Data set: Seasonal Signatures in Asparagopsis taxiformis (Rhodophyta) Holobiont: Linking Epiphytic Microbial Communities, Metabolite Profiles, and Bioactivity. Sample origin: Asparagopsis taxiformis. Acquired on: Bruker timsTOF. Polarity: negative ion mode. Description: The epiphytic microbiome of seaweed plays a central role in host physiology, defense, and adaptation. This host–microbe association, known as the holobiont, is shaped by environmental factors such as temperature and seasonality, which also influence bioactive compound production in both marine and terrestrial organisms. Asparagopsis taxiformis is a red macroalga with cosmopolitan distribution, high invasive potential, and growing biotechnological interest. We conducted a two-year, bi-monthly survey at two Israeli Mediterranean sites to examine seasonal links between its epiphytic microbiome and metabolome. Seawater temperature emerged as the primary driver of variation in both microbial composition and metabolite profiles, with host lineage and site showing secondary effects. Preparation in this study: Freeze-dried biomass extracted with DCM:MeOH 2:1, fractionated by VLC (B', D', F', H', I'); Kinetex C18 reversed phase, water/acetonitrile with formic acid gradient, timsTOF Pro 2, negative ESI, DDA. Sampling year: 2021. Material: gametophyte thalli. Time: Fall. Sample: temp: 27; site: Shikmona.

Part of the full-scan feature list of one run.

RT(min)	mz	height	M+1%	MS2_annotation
0.48	436.925	2.2e4	-
0.48	168.034	2.2e4	-
0.48	184.947	1.9e4	-
0.48	138.023	1.8e4	-
0.48	149.072	1.7e4	-
0.48	277.006	1.6e4	-
0.48	124.008	1.6e4	-
0.48	274.886	1.4e4	-
0.48	110.976	1.3e4	-
0.48	206.995	1.3e4	-
0.48	601.128	1.2e4	-
0.48	438.924	1.2e4	-
0.48	647.076	1.1e4	-
0.48	434.927	1.1e4	-
0.48	163.897	1.1e4	-
0.48	351.022	9.7e3	-
0.48	165.895	9.6e3	-
0.48	176.837	9.6e3	-
0.48	484.912	8.8e3	-
0.48	209.997	8.8e3	-
0.48	180.034	7.6e3	-
0.48	119.947	6.9e3	-
0.48	260.982	6.5e3	-
0.48	179.956	5.2e3	-
0.48	337.022	4.9e3	-
0.48	340.988	4.8e3	-
0.48	218.789	4.7e3	-
0.48	210.043	4.4e3	-
0.48	122.976	4.4e3	-
0.48	447.035	4.3e3	-
0.48	422.991	4.1e3	-
0.48	155.002	3.7e3	-
0.48	317.055	3.7e3	-
0.48	325.023	3.5e3	-
0.51	276.800	2.8e5	-
0.51	228.813	1.4e5	-
0.51	172.843	1.4e5	-
0.51	230.811	1.4e5	-
0.51	184.864	8.6e4	-
0.51	174.841	7.4e4	-
0.51	218.831	7.1e4	-
0.51	170.845	7.0e4	-
0.51	220.829	5.8e4	-
0.51	152.937	5.2e4	13
0.51	121.030	4.0e4	-
0.51	216.833	2.6e4	-
0.51	186.861	2.6e4	-
0.51	198.884	2.1e4	-
0.51	266.818	1.9e4	-
0.51	130.087	1.7e4	-
0.51	196.886	1.5e4	-
0.51	264.820	1.4e4	-
0.51	214.835	1.4e4	-
0.51	262.821	1.4e4	-
0.51	208.909	1.2e4	-
0.51	499.089	1.1e4	-
0.51	156.931	8.9e3	-
0.51	200.881	7.8e3	-
0.51	368.998	7.7e3	-
0.51	356.987	7.6e3	-
0.51	370.995	7.2e3	-
0.51	116.072	6.9e3	-
0.51	475.045	6.6e3	-
0.51	507.194	6.3e3	-
0.51	264.941	5.3e3	-
0.51	428.954	5.3e3	-
0.51	451.002	4.8e3	-
0.51	412.948	4.3e3	-
0.51	477.044	3.8e3	-
0.51	452.999	3.8e3	-
0.51	426.957	3.7e3	-
0.51	436.991	3.7e3	-
0.51	557.046	3.5e3	-
0.51	323.024	3.4e3	-
0.51	108.947	3.1e3	-
0.54	176.981	9.1e4	15
0.54	335.084	5.3e4	25
0.54	318.993	3.7e4	31
0.54	283.029	3.3e4	22
0.54	311.040	3.1e4	21
0.54	294.949	2.2e4	32
0.54	417.087	2.0e4	29
0.54	206.982	1.7e4	-
0.54	222.929	1.4e4	-
0.54	182.938	1.3e4	-
0.54	220.931	1.2e4	-
0.54	477.096	1.2e4	44
0.54	340.896	1.2e4	30
0.54	393.042	1.0e4	28
0.54	252.938	9.8e3	-
0.54	254.935	8.8e3	-
0.54	364.941	8.1e3	-
0.54	325.090	8.0e3	-
0.54	338.899	7.7e3	30
0.54	298.944	7.4e3	-
0.54	162.965	7.2e3	-
0.54	453.052	7.2e3	-
0.54	362.943	5.8e3	-
0.54	170.979	5.7e3	-
0.54	322.988	5.7e3	-
0.54	559.098	5.6e3	-
0.54	348.995	5.4e3	-
0.54	288.986	5.1e3	-
0.54	455.050	4.9e3	-
0.54	507.044	4.9e3	-
0.54	272.901	4.8e3	-
0.54	110.926	4.2e3	-
0.54	140.919	4.2e3	-
0.54	324.950	4.2e3	-
0.54	270.904	4.0e3	-
0.54	180.976	3.9e3	-
0.54	395.107	3.8e3	-
0.54	535.054	3.6e3	-
0.54	306.974	3.4e3	-
0.54	280.933	3.3e3	-
0.54	112.923	3.3e3	-
0.54	438.989	3.2e3	-
0.54	427.040	3.2e3	-
0.54	164.963	3.2e3	-
0.54	312.991	3.0e3	-
0.58	276.983	1.5e4	-
0.58	134.971	1.0e4	-
0.58	192.959	9.2e3	-
0.58	278.980	8.4e3	-
0.58	425.041	7.5e3	-
0.58	304.978	5.8e3	-
0.58	334.970	5.6e3	-
0.58	136.968	5.2e3	-
0.58	277.984	5.1e3	-
0.58	241.018	5.0e3	-
0.58	234.975	3.5e3	-
0.58	269.013	3.5e3	-
0.58	321.069	3.4e3	-
0.58	208.788	3.2e3	-
0.61	201.026	6.6e5	17
0.61	343.038	1.0e5	36
0.61	187.010	4.9e4	17
0.61	159.015	4.5e4	17
0.61	301.027	3.6e4	30
0.61	157.036	3.2e4	18
0.61	359.015	2.5e4	22
0.61	329.022	1.8e4	36
0.61	143.020	1.8e4	-
0.61	485.050	1.0e4	46
0.61	236.993	6.5e3	-
0.61	345.000	5.3e3	-
0.61	115.025	4.7e3	-
0.61	117.004	4.7e3	-
0.61	501.027	4.3e3	-
0.61	145.000	4.1e3	-
0.61	144.022	3.6e3	-
0.61	443.039	3.6e3	-
0.61	284.995	3.5e3	-
0.64	217.003	9.8e4	8
0.64	174.993	1.6e4	-
0.64	287.011	8.5e3	30
0.64	317.005	8.2e3	-
0.64	202.988	7.8e3	-
0.64	259.016	4.1e3	-
0.78	112.986	6.5e3	-
2.48	141.017	5.9e3	-
4.04	194.906	1.2e4	-
4.27	222.915	4.4e3	-
4.30	420.187	3.4e3	-
4.56	394.851	3.2e3	-
4.59	328.880	3.3e3	-
4.76	242.176	5.5e3	-
4.78	157.123	3.0e3	-
5.05	181.134	2.0e5	11
5.05	154.124	3.1e3	-
5.24	261.060	4.4e3	-
5.26	194.062	4.4e3	-
5.37	239.078	3.1e4	17
5.37	221.067	5.2e3	-
5.41	440.182	5.7e3	35
5.43	418.200	1.0e5	25
5.43	157.123	1.2e4	-
5.47	306.171	5.2e3	-
5.50	293.176	1.3e5	19	C17H25O4-
5.50	236.106	4.1e4	14
5.50	221.155	2.4e4	15
5.50	220.147	8.0e3	-
5.50	315.158	6.2e3	-
5.50	393.101	4.1e3	-
5.50	355.151	3.2e3	-
5.56	277.181	2.9e4	19
5.56	309.171	1.1e4	15
5.63	542.578	9.1e3	-
5.65	540.579	1.5e4	-
5.65	538.582	1.0e4	-
5.71	294.904	6.0e3	-
5.75	228.932	9.5e3	-
5.87	206.950	8.4e3	-
5.94	312.914	4.2e3	-
6.02	171.139	5.7e3	-
6.04	255.160	3.8e3	-
6.08	400.868	5.4e3	-
6.11	122.968	6.5e3	-
6.13	377.106	3.6e3	-
6.15	277.181	4.0e5	17
